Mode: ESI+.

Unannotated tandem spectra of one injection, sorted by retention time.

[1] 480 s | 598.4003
<peaks>
85.0972 / 2%,
87.0444 / 2%,
89.0573 / 4%,
102.0642 / 5%,
112.1184 / 2%,
113.1346 / 2%,
117.0881 / 4%,
133.0832 / 3%,
141.1658 / 1%,
163.0721 / 2%,
177.1056 / 3%,
186.1176 / 3%,
219.1259 / 2%,
232.1401 / 2%,
243.1556 / 2%,
288.2696 / 2%,
333.1922 / 2%,
336.2552 / 3%,
375.3123 / 2%,
433.3119 / 2%,
497.3091 / 2%,
513.3722 / 2%,
572.4808 / 2%,
587.8760 / 3%,
595.4179 / 2%,
595.9193 / 4%,
596.4251 / 4%,
598.4003 / 100%
</peaks>

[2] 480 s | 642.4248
<peaks>
83.0846 / 1%,
89.0582 / 5%,
90.0653 / 2%,
117.0905 / 2%,
133.0838 / 2%,
134.0903 / 2%,
169.1940 / 3%,
177.1053 / 4%,
198.8605 / 2%,
203.0521 / 2%,
235.1519 / 3%,
276.1604 / 2%,
311.2073 / 1%,
314.2397 / 2%,
316.0895 / 1%,
460.2837 / 1%,
473.7040 / 1%,
507.2658 / 2%,
523.4396 / 1%,
585.3163 / 1%,
620.8590 / 2%,
631.4307 / 4%,
631.9223 / 2%,
632.9149 / 2%,
639.9393 / 3%,
639.9802 / 2%,
640.4300 / 3%,
642.4230 / 100%
</peaks>

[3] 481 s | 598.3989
<peaks>
88.0473 / 1%,
89.0581 / 3%,
131.0912 / 1%,
133.0853 / 3%,
155.0979 / 2%,
166.0896 / 1%,
177.1116 / 2%,
186.8879 / 1%,
199.1246 / 1%,
208.1317 / 1%,
221.1374 / 2%,
302.8256 / 1%,
312.9390 / 1%,
331.1953 / 1%,
380.8262 / 1%,
461.7699 / 1%,
467.1901 / 1%,
485.2873 / 1%,
553.6155 / 1%,
587.4103 / 1%,
587.9186 / 1%,
589.1501 / 1%,
595.3909 / 2%,
595.9318 / 2%,
596.3106 / 1%,
596.4224 / 2%,
596.4798 / 1%,
598.3976 / 100%
</peaks>

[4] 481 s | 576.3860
<peaks>
80.0526 / 4%,
89.0598 / 7%,
90.0561 / 2%,
117.0842 / 2%,
133.0846 / 3%,
155.0947 / 3%,
168.1032 / 3%,
176.1736 / 2%,
177.1139 / 3%,
221.1389 / 2%,
243.1456 / 2%,
252.1675 / 4%,
254.2837 / 2%,
283.1795 / 2%,
298.1722 / 3%,
320.1812 / 2%,
323.8344 / 2%,
336.7713 / 2%,
349.1868 / 2%,
378.2211 / 2%,
378.2868 / 2%,
437.2030 / 2%,
476.7715 / 4%,
567.9691 / 2%,
573.4099 / 2%,
573.4445 / 2%,
573.8981 / 4%,
576.3825 / 100%
</peaks>

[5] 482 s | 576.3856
<peaks>
85.0990 / 1%,
89.0595 / 2%,
90.0672 / 1%,
111.0726 / 1%,
131.0676 / 1%,
133.0843 / 3%,
139.1602 / 1%,
177.1132 / 3%,
178.1105 / 1%,
188.1006 / 1%,
190.1210 / 1%,
199.1309 / 2%,
203.0525 / 1%,
215.1292 / 1%,
243.1522 / 1%,
353.2178 / 1%,
385.3674 / 1%,
459.2813 / 1%,
513.5654 / 1%,
548.9729 / 1%,
552.2745 / 1%,
572.5453 / 1%,
573.0444 / 1%,
573.4252 / 1%,
573.8953 / 2%,
574.4070 / 2%,
574.4512 / 1%,
576.3850 / 100%
</peaks>

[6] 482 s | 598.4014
<peaks>
87.0408 / 2%,
89.0605 / 3%,
113.1329 / 2%,
119.9570 / 2%,
133.0851 / 3%,
137.1290 / 2%,
146.0997 / 4%,
172.8576 / 2%,
177.1114 / 2%,
239.1468 / 2%,
243.1437 / 2%,
253.2880 / 2%,
266.1715 / 2%,
301.3103 / 2%,
302.6737 / 2%,
365.1212 / 2%,
378.2293 / 2%,
380.9645 / 2%,
385.3734 / 2%,
439.2546 / 2%,
529.3890 / 3%,
535.4198 / 3%,
576.3793 / 3%,
579.4513 / 2%,
587.9130 / 2%,
595.9175 / 4%,
596.4070 / 3%,
598.3961 / 100%
</peaks>

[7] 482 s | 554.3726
<peaks>
80.9465 / 3%,
83.0856 / 3%,
85.0976 / 6%,
87.0420 / 4%,
89.0595 / 3%,
99.1166 / 4%,
111.1182 / 3%,
117.0881 / 3%,
129.0821 / 4%,
133.0903 / 7%,
137.0948 / 3%,
144.0787 / 4%,
146.9393 / 4%,
151.1013 / 4%,
177.1130 / 3%,
191.9002 / 3%,
221.1373 / 8%,
243.1578 / 5%,
287.1378 / 3%,
297.3194 / 3%,
333.1893 / 3%,
342.3516 / 3%,
406.7572 / 5%,
424.9576 / 3%,
543.8939 / 6%,
551.6345 / 4%,
551.8964 / 4%,
554.3702 / 100%
</peaks>

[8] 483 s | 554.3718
<peaks>
89.0599 / 3%,
124.0763 / 1%,
124.0905 / 2%,
133.0866 / 5%,
145.0747 / 1%,
155.0973 / 1%,
177.1119 / 5%,
178.9075 / 1%,
180.0932 / 1%,
189.0099 / 1%,
191.0394 / 1%,
199.1252 / 2%,
210.1159 / 1%,
210.1364 / 1%,
221.1401 / 1%,
222.1453 / 1%,
243.1438 / 1%,
253.2887 / 1%,
298.6750 / 1%,
303.2521 / 1%,
328.2025 / 2%,
377.2252 / 1%,
417.2451 / 1%,
500.0828 / 1%,
543.3859 / 3%,
544.8962 / 1%,
552.3710 / 1%,
554.3703 / 100%
</peaks>

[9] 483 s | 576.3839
<peaks>
89.0435 / 2%,
89.0589 / 1%,
96.9211 / 1%,
102.0670 / 1%,
141.1554 / 2%,
177.1124 / 3%,
184.9763 / 1%,
199.1258 / 3%,
221.1382 / 2%,
232.1251 / 1%,
254.1408 / 1%,
261.0698 / 1%,
276.1657 / 2%,
284.1787 / 2%,
292.2184 / 2%,
298.1713 / 1%,
305.9961 / 1%,
338.8472 / 1%,
391.1945 / 2%,
405.1639 / 1%,
439.7489 / 2%,
457.3156 / 1%,
475.2776 / 2%,
508.9561 / 1%,
514.9727 / 2%,
566.9080 / 1%,
574.3943 / 2%,
576.3826 / 100%
</peaks>

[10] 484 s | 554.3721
<peaks>
89.0589 / 3%,
117.0857 / 1%,
124.0798 / 1%,
133.0851 / 2%,
134.0822 / 1%,
155.1795 / 1%,
166.0826 / 1%,
175.0915 / 1%,
184.8850 / 1%,
194.1184 / 1%,
199.1186 / 2%,
221.1280 / 2%,
290.8572 / 1%,
298.1635 / 1%,
313.2073 / 1%,
325.2651 / 1%,
341.3450 / 2%,
354.0324 / 1%,
356.6580 / 1%,
368.2984 / 1%,
415.2551 / 1%,
417.7301 / 2%,
481.2256 / 1%,
543.3902 / 2%,
548.7753 / 1%,
551.8933 / 1%,
552.3951 / 2%,
554.3722 / 100%
</peaks>

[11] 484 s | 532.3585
<peaks>
85.1007 / 4%,
89.0696 / 4%,
99.1149 / 5%,
117.0941 / 4%,
127.1457 / 3%,
146.0923 / 4%,
190.1302 / 5%,
200.1199 / 4%,
216.0685 / 3%,
253.1416 / 3%,
298.1714 / 4%,
341.3374 / 3%,
380.8003 / 5%,
381.1180 / 3%,
385.3704 / 5%,
459.2750 / 2%,
468.0954 / 4%,
491.1898 / 4%,
511.3541 / 3%,
515.1798 / 3%,
521.8830 / 3%,
529.3411 / 3%,
532.3588 / 100%
</peaks>

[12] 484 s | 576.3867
<peaks>
83.0817 / 2%,
125.0898 / 2%,
133.0864 / 2%,
152.1484 / 3%,
155.0912 / 6%,
164.1032 / 2%,
171.0539 / 5%,
175.0985 / 3%,
199.1311 / 4%,
221.1466 / 3%,
228.9393 / 3%,
269.7940 / 2%,
281.0728 / 2%,
289.1678 / 2%,
308.0799 / 3%,
320.0473 / 3%,
336.2567 / 3%,
351.1736 / 2%,
351.1961 / 2%,
355.7981 / 4%,
409.0358 / 3%,
439.7614 / 2%,
525.2806 / 2%,
547.3571 / 2%,
557.0841 / 2%,
565.3971 / 5%,
566.3972 / 2%,
576.3842 / 100%
</peaks>

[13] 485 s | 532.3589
<peaks>
85.1028 / 1%,
90.0615 / 1%,
111.1166 / 2%,
124.0825 / 2%,
133.0848 / 3%,
146.0889 / 1%,
177.1101 / 4%,
179.1021 / 2%,
191.1860 / 2%,
195.9653 / 1%,
199.1255 / 2%,
232.1296 / 3%,
243.1478 / 1%,
265.1676 / 7%,
320.1720 / 2%,
342.1986 / 1%,
395.2117 / 2%,
396.2336 / 2%,
420.9144 / 2%,
476.3094 / 1%,
485.2904 / 1%,
492.9893 / 1%,
500.3543 / 1%,
521.3584 / 2%,
521.8638 / 3%,
529.2281 / 1%,
530.3787 / 1%,
532.3605 / 100%
</peaks>

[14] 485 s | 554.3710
<peaks>
89.0589 / 4%,
96.9208 / 3%,
133.0835 / 4%,
141.1616 / 3%,
144.0760 / 5%,
177.1111 / 2%,
184.8919 / 3%,
221.1336 / 5%,
239.0537 / 3%,
249.0123 / 3%,
267.1798 / 3%,
355.1189 / 3%,
357.0787 / 3%,
384.7627 / 3%,
396.2999 / 2%,
403.4106 / 3%,
417.7433 / 6%,
527.3110 / 4%,
543.8867 / 3%,
551.8913 / 4%,
554.3724 / 100%
</peaks>

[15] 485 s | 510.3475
<peaks>
89.0574 / 11%,
97.0986 / 4%,
107.0686 / 3%,
133.0848 / 8%,
134.0915 / 3%,
155.1799 / 4%,
166.0904 / 5%,
169.1965 / 3%,
177.1121 / 5%,
183.2112 / 3%,
198.8643 / 3%,
203.1408 / 5%,
211.1199 / 4%,
215.9605 / 4%,
218.0757 / 3%,
243.1509 / 5%,
246.9331 / 3%,
285.2081 / 4%,
344.9802 / 3%,
362.0145 / 4%,
373.2075 / 3%,
397.0590 / 4%,
409.3341 / 4%,
451.2437 / 4%,
499.3753 / 4%,
499.8522 / 6%,
508.3752 / 3%,
510.3429 / 100%
</peaks>

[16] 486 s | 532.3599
<peaks>
89.0569 / 6%,
133.0827 / 4%,
140.9016 / 2%,
177.1097 / 3%,
178.8953 / 2%,
226.9485 / 3%,
229.9082 / 2%,
249.1037 / 3%,
255.1381 / 4%,
302.9475 / 2%,
343.0929 / 2%,
384.2423 / 3%,
386.9181 / 3%,
406.2581 / 4%,
521.3590 / 4%,
529.4116 / 2%,
532.3589 / 100%
</peaks>

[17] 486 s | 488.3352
<peaks>
99.1176 / 5%,
117.0898 / 6%,
163.1489 / 5%,
177.1124 / 6%,
226.9621 / 9%,
257.0264 / 7%,
351.1975 / 8%,
373.2308 / 6%,
399.2171 / 8%,
477.3535 / 7%,
485.2814 / 8%,
488.3296 / 100%
</peaks>

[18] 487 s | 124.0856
<peaks>
83.0604 / 4%,
120.9661 / 5%,
124.0855 / 100%
</peaks>

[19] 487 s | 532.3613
<peaks>
80.9475 / 3%,
117.0931 / 5%,
124.0745 / 5%,
133.0862 / 5%,
140.9039 / 4%,
166.0897 / 4%,
177.1162 / 4%,
198.9766 / 3%,
226.9585 / 5%,
243.1489 / 4%,
259.9800 / 4%,
281.8736 / 4%,
282.2774 / 3%,
307.2966 / 4%,
395.2191 / 6%,
421.0074 / 3%,
429.1404 / 3%,
452.6573 / 3%,
452.6984 / 4%,
483.7179 / 3%,
521.3698 / 7%,
521.8804 / 5%,
530.4127 / 3%,
532.3604 / 100%
</peaks>

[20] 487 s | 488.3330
<peaks>
80.0528 / 6%,
95.0878 / 5%,
117.9595 / 4%,
133.0841 / 5%,
145.0488 / 4%,
155.0929 / 5%,
167.0689 / 5%,
177.1115 / 7%,
178.1158 / 7%,
190.8972 / 7%,
217.1000 / 4%,
222.1503 / 7%,
223.8775 / 6%,
244.8428 / 4%,
257.0670 / 4%,
261.1198 / 7%,
264.9778 / 5%,
274.9358 / 4%,
289.0953 / 5%,
318.1935 / 6%,
351.2806 / 7%,
351.7041 / 6%,
399.1317 / 5%,
417.6918 / 4%,
421.9048 / 4%,
480.0582 / 4%,
486.1121 / 4%,
488.3308 / 100%
</peaks>

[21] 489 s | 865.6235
<peaks>
242.0127 / 6%,
264.1763 / 7%,
270.9804 / 5%,
310.8745 / 5%,
325.7946 / 4%,
337.2198 / 5%,
347.7564 / 5%,
390.9715 / 4%,
391.8234 / 5%,
525.6136 / 4%,
531.3506 / 4%,
579.9068 / 4%,
581.1666 / 5%,
583.3259 / 4%,
657.4146 / 6%,
680.6462 / 5%,
688.9747 / 4%,
699.7524 / 7%,
700.0417 / 4%,
755.1688 / 4%,
807.3657 / 4%,
812.5048 / 5%,
825.4822 / 8%,
825.5527 / 4%,
864.1053 / 4%,
865.6264 / 100%
</peaks>

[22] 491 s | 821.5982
<peaks>
89.0680 / 10%,
106.9620 / 6%,
107.9643 / 6%,
146.0966 / 7%,
147.1003 / 7%,
184.8877 / 7%,
289.9705 / 5%,
324.8826 / 6%,
403.7532 / 6%,
412.3469 / 6%,
424.8246 / 7%,
462.3124 / 8%,
497.0769 / 5%,
515.2554 / 6%,
521.2786 / 4%,
549.2490 / 5%,
559.0669 / 8%,
618.5405 / 7%,
620.6296 / 6%,
653.1594 / 7%,
655.2825 / 5%,
664.9412 / 4%,
777.0173 / 4%,
780.2331 / 4%,
817.6385 / 10%,
818.4218 / 6%,
818.8174 / 9%,
821.5883 / 100%
</peaks>

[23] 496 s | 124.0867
<peaks>
84.0547 / 4%,
124.0852 / 100%
</peaks>

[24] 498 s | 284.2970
<peaks>
99.0428 / 5%,
125.0586 / 6%,
169.0821 / 6%,
209.8838 / 7%,
229.1146 / 10%,
233.8987 / 11%,
239.1593 / 7%,
263.8806 / 5%,
279.9165 / 8%,
284.2936 / 100%
</peaks>

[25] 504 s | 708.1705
<peaks>
118.9683 / 14%,
207.0242 / 16%,
223.0619 / 16%,
235.8988 / 17%,
264.8484 / 20%,
284.8214 / 19%,
319.2321 / 15%,
348.9588 / 24%,
369.8304 / 17%,
429.3460 / 29%,
448.1220 / 16%,
463.4518 / 16%,
471.1527 / 20%,
472.7746 / 19%,
483.1389 / 16%,
512.6728 / 15%,
521.4141 / 37%,
523.1318 / 20%,
526.7726 / 27%,
541.3780 / 19%,
570.9860 / 16%,
573.7087 / 19%,
576.3967 / 15%,
614.7808 / 21%,
637.8570 / 18%,
704.5362 / 16%,
705.5024 / 18%,
708.1790 / 100%
</peaks>

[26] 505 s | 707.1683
<peaks>
75.0422 / 3%,
145.9003 / 2%,
162.9108 / 3%,
184.0491 / 2%,
184.8882 / 2%,
190.1344 / 2%,
223.0641 / 3%,
278.9618 / 2%,
285.1695 / 2%,
299.0620 / 3%,
300.0628 / 3%,
300.8841 / 2%,
316.0869 / 2%,
349.2767 / 2%,
355.0607 / 3%,
373.0925 / 5%,
447.1137 / 2%,
504.6693 / 4%,
520.3602 / 2%,
521.4370 / 2%,
524.2520 / 4%,
587.6232 / 2%,
644.0480 / 2%,
658.7783 / 3%,
671.5098 / 2%,
674.8118 / 2%,
705.3233 / 2%,
707.1702 / 100%
</peaks>

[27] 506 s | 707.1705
<peaks>
190.9016 / 5%,
212.8632 / 3%,
223.0588 / 4%,
225.0466 / 9%,
226.0617 / 3%,
285.0105 / 3%,
285.8301 / 4%,
326.7155 / 4%,
355.0597 / 9%,
359.0284 / 5%,
367.2005 / 4%,
375.1257 / 4%,
375.1577 / 5%,
396.0842 / 6%,
442.0222 / 4%,
446.1208 / 4%,
447.1109 / 4%,
498.1915 / 3%,
499.8779 / 4%,
504.6818 / 5%,
506.7487 / 4%,
535.9443 / 3%,
539.8088 / 3%,
647.0134 / 3%,
648.6451 / 7%,
703.4599 / 4%,
704.6664 / 4%,
707.1708 / 100%
</peaks>

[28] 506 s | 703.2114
<peaks>
133.0857 / 39%,
183.0485 / 33%,
243.0522 / 24%,
265.0208 / 31%,
282.8342 / 29%,
284.8025 / 25%,
285.0099 / 100%,
297.0843 / 33%,
298.0760 / 52%,
299.0567 / 57%,
301.0588 / 33%,
336.1654 / 27%,
344.0038 / 33%,
355.0730 / 36%,
359.0303 / 39%,
360.0254 / 33%,
371.1006 / 86%,
373.0926 / 37%,
422.7368 / 27%,
429.0859 / 40%,
445.1261 / 45%,
446.1122 / 36%,
460.3183 / 36%,
523.4111 / 24%,
536.8093 / 33%,
608.6215 / 33%,
651.1813 / 25%,
652.1655 / 31%
</peaks>

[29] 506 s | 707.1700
<peaks>
75.0420 / 3%,
127.1454 / 3%,
203.0536 / 4%,
268.0085 / 3%,
298.0872 / 4%,
301.0646 / 3%,
308.2134 / 3%,
327.1416 / 3%,
339.0117 / 5%,
352.2078 / 3%,
355.0975 / 4%,
356.0937 / 3%,
357.0696 / 8%,
361.0305 / 3%,
365.2022 / 4%,
371.7862 / 3%,
372.0975 / 3%,
374.1069 / 3%,
433.0838 / 3%,
471.8245 / 3%,
521.0778 / 3%,
611.4442 / 4%,
640.6644 / 4%,
703.6505 / 3%,
704.6513 / 3%,
705.1826 / 5%,
705.6629 / 4%,
707.1676 / 100%
</peaks>

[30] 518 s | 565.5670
<peaks>
137.0828 / 10%,
162.9052 / 6%,
173.0849 / 8%,
190.8998 / 6%,
208.9124 / 9%,
247.8429 / 6%,
281.2988 / 10%,
282.2817 / 32%,
282.8077 / 9%,
283.2823 / 17%,
284.2958 / 8%,
299.2994 / 6%,
301.2921 / 7%,
309.3288 / 16%,
310.3152 / 29%,
311.3091 / 5%,
311.3322 / 6%,
312.3210 / 6%,
315.1664 / 5%,
325.3262 / 5%,
327.3338 / 18%,
341.0171 / 5%,
353.7937 / 6%,
359.0036 / 8%,
516.7505 / 5%,
519.7655 / 8%,
546.0743 / 9%,
565.5699 / 100%
</peaks>

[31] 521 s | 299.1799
<peaks>
161.1322 / 7%,
174.1474 / 6%,
184.8876 / 12%,
199.1416 / 7%,
239.1472 / 5%,
253.1795 / 10%,
257.2642 / 7%,
297.1795 / 5%,
299.1825 / 100%
</peaks>

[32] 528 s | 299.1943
<peaks>
84.0833 / 71%,
162.9111 / 46%,
171.1172 / 83%,
184.8921 / 85%,
253.1372 / 39%,
253.1702 / 44%,
258.1685 / 51%,
262.8470 / 100%,
275.8914 / 46%,
297.1871 / 59%,
297.3038 / 56%
</peaks>

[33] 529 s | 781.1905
<peaks>
162.9104 / 6%,
183.0625 / 7%,
204.0296 / 6%,
207.0361 / 6%,
225.0112 / 6%,
245.0775 / 9%,
279.1208 / 6%,
284.8078 / 17%,
299.0620 / 6%,
301.0809 / 8%,
304.9814 / 6%,
343.1864 / 7%,
343.7740 / 7%,
353.1596 / 10%,
358.9883 / 8%,
364.0122 / 7%,
371.1008 / 10%,
373.0997 / 7%,
375.1205 / 7%,
429.0824 / 6%,
432.7328 / 6%,
445.1442 / 6%,
446.0944 / 6%,
516.9754 / 7%,
616.6575 / 7%,
661.7543 / 7%,
685.4664 / 10%,
781.1838 / 100%
</peaks>

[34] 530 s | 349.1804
<peaks>
256.1468 / 5%,
281.2100 / 7%,
305.2299 / 5%,
347.1791 / 7%,
347.3308 / 6%,
349.1812 / 100%
</peaks>

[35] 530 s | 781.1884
<peaks>
115.0731 / 4%,
190.9036 / 4%,
235.0995 / 5%,
244.1723 / 4%,
249.1140 / 4%,
278.1357 / 4%,
299.0572 / 9%,
301.0448 / 4%,
349.1855 / 5%,
355.0748 / 6%,
356.0777 / 6%,
361.0472 / 5%,
369.0685 / 4%,
373.0923 / 8%,
420.0832 / 7%,
429.1143 / 5%,
431.0919 / 4%,
441.7159 / 4%,
442.7036 / 4%,
445.1200 / 6%,
447.1145 / 4%,
462.7134 / 4%,
505.6738 / 6%,
565.1074 / 4%,
568.6473 / 4%,
601.5045 / 4%,
617.1150 / 5%,
781.1871 / 100%
</peaks>

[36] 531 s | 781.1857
<peaks>
87.0478 / 5%,
150.0406 / 5%,
190.9012 / 5%,
224.0688 / 5%,
227.0458 / 4%,
242.8851 / 6%,
284.8216 / 7%,
287.0154 / 5%,
297.0729 / 6%,
299.0620 / 7%,
324.9713 / 4%,
340.8081 / 4%,
352.2197 / 5%,
352.7834 / 5%,
371.1014 / 5%,
372.0908 / 7%,
437.2421 / 6%,
443.6891 / 4%,
445.1182 / 5%,
446.1290 / 6%,
472.9628 / 5%,
507.1129 / 5%,
523.1351 / 5%,
578.1266 / 5%,
730.0716 / 4%,
778.9463 / 6%,
779.4901 / 5%,
781.1873 / 100%
</peaks>

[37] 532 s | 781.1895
<peaks>
149.0425 / 3%,
169.0637 / 3%,
177.1114 / 3%,
185.0444 / 3%,
225.0376 / 7%,
251.9719 / 3%,
287.0103 / 5%,
297.0841 / 3%,
325.2131 / 4%,
329.9535 / 6%,
343.7733 / 3%,
358.0709 / 4%,
362.0548 / 3%,
371.1003 / 3%,
373.1086 / 6%,
374.0830 / 4%,
376.9694 / 3%,
400.7287 / 3%,
424.7288 / 3%,
429.2513 / 4%,
433.1570 / 3%,
443.0405 / 3%,
448.1126 / 4%,
485.6848 / 3%,
614.0627 / 3%,
778.5059 / 3%,
779.6835 / 4%,
781.1915 / 100%
</peaks>

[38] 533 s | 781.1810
<peaks>
178.1010 / 7%,
242.8481 / 7%,
259.9320 / 7%,
284.8243 / 7%,
285.0173 / 8%,
290.9620 / 8%,
297.0825 / 6%,
300.0531 / 7%,
300.0764 / 7%,
349.2202 / 6%,
355.0654 / 12%,
356.0655 / 6%,
356.2538 / 7%,
357.0695 / 7%,
358.0603 / 7%,
371.0703 / 7%,
384.7295 / 10%,
399.0943 / 9%,
413.1703 / 8%,
431.0897 / 7%,
446.1244 / 11%,
545.6101 / 7%,
563.3534 / 7%,
596.3238 / 7%,
612.9077 / 7%,
613.9105 / 6%,
778.0153 / 9%,
781.1868 / 100%
</peaks>

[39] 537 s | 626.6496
<peaks>
190.9018 / 11%,
245.9351 / 9%,
247.9376 / 5%,
267.9394 / 4%,
268.9917 / 5%,
287.9521 / 5%,
289.9379 / 6%,
352.9488 / 5%,
414.9762 / 9%,
477.0019 / 8%,
479.9796 / 5%,
541.0168 / 11%,
559.0165 / 4%,
622.0221 / 4%,
623.0315 / 100%,
624.0361 / 43%,
625.0408 / 7%
</peaks>

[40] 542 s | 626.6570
<peaks>
190.9020 / 8%,
210.9191 / 4%,
246.9134 / 4%,
247.9345 / 7%,
274.9312 / 10%,
331.9452 / 4%,
394.9692 / 5%,
456.9875 / 4%,
477.9808 / 5%,
478.9843 / 4%,
541.0057 / 8%,
623.0332 / 100%,
624.0350 / 32%,
625.0344 / 8%
</peaks>

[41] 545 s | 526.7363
<peaks>
80.9464 / 7%,
128.0619 / 5%,
188.9078 / 7%,
190.9019 / 100%,
191.9019 / 15%,
192.8942 / 7%,
193.0291 / 4%,
195.0913 / 4%,
205.0805 / 5%,
208.9127 / 22%,
238.1907 / 5%,
242.8484 / 5%,
266.9580 / 5%,
304.1914 / 5%,
311.1898 / 5%,
313.9505 / 6%,
314.0337 / 5%,
333.2434 / 4%,
339.1180 / 5%,
388.2393 / 6%,
456.0152 / 6%,
478.8102 / 4%,
523.5933 / 10%
</peaks>

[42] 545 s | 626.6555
<peaks>
187.9707 / 5%,
190.8992 / 12%,
190.9211 / 4%,
191.9037 / 5%,
245.9386 / 8%,
246.9204 / 8%,
247.9344 / 4%,
271.9436 / 6%,
331.9513 / 7%,
393.9705 / 5%,
394.9722 / 5%,
476.9975 / 5%,
477.9903 / 4%,
478.9807 / 5%,
541.0007 / 7%,
542.0094 / 6%,
559.0233 / 7%,
623.0323 / 100%,
624.0358 / 49%,
625.0331 / 8%
</peaks>

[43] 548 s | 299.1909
<peaks>
131.0786 / 96%,
135.0044 / 68%,
185.8974 / 84%,
212.1074 / 100%,
243.1229 / 80%,
253.1679 / 100%,
260.1162 / 72%,
262.1819 / 88%,
283.1718 / 80%
</peaks>

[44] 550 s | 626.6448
<peaks>
190.9043 / 10%,
243.9454 / 6%,
245.9350 / 9%,
247.9305 / 6%,
289.9461 / 7%,
290.9444 / 5%,
329.9618 / 6%,
351.9590 / 7%,
456.9883 / 6%,
541.0143 / 17%,
542.0076 / 6%,
559.0028 / 5%,
623.0279 / 100%,
624.0374 / 33%,
625.0239 / 5%
</peaks>

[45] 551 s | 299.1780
<peaks>
184.8888 / 12%,
224.0432 / 7%,
231.0957 / 6%,
243.1459 / 6%,
252.8630 / 6%,
253.1746 / 13%,
256.9116 / 6%,
275.9648 / 5%,
299.1815 / 100%
</peaks>

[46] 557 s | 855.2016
<peaks>
81.0342 / 11%,
223.0917 / 9%,
253.1005 / 20%,
263.9693 / 9%,
299.0667 / 12%,
313.1404 / 12%,
351.1501 / 9%,
351.2495 / 9%,
352.0957 / 12%,
358.0869 / 9%,
360.0299 / 14%,
369.0662 / 9%,
371.1034 / 19%,
373.0991 / 14%,
411.7704 / 11%,
432.0606 / 10%,
476.9565 / 9%,
484.5023 / 9%,
506.1102 / 9%,
522.8413 / 9%,
608.8234 / 14%,
644.8484 / 9%,
758.7068 / 9%,
803.2142 / 10%,
818.2122 / 9%,
853.3715 / 16%,
853.4254 / 9%,
855.2073 / 100%
</peaks>

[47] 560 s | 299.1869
<peaks>
131.0841 / 49%,
135.9604 / 63%,
160.0882 / 95%,
211.1259 / 63%,
214.1582 / 60%,
225.1122 / 67%,
233.8952 / 54%,
239.2450 / 40%,
245.2287 / 42%,
253.1738 / 100%,
254.0585 / 42%,
254.1843 / 42%
</peaks>

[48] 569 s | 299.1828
<peaks>
85.0653 / 10%,
196.1406 / 7%,
224.1451 / 7%,
253.0785 / 5%,
253.1707 / 18%,
299.1845 / 100%
</peaks>

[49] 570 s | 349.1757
<peaks>
347.1658 / 100%
</peaks>

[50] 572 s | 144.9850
<peaks>
121.9643 / 100%,
123.9688 / 14%,
131.9601 / 19%,
132.0676 / 5%,
132.9699 / 5%,
144.9821 / 19%
</peaks>

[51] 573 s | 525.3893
<peaks>
123.0450 / 6%,
188.8997 / 17%,
190.9016 / 100%,
191.8930 / 13%,
192.9003 / 8%,
208.9090 / 21%,
211.1004 / 8%,
246.9278 / 6%,
249.7772 / 8%,
270.3109 / 7%,
315.1550 / 9%,
319.1312 / 8%,
321.1914 / 10%,
436.1834 / 6%,
481.8098 / 5%,
482.3003 / 7%,
485.1767 / 6%,
488.6881 / 7%,
522.5863 / 9%,
523.4597 / 9%,
523.5936 / 11%,
525.3837 / 42%
</peaks>
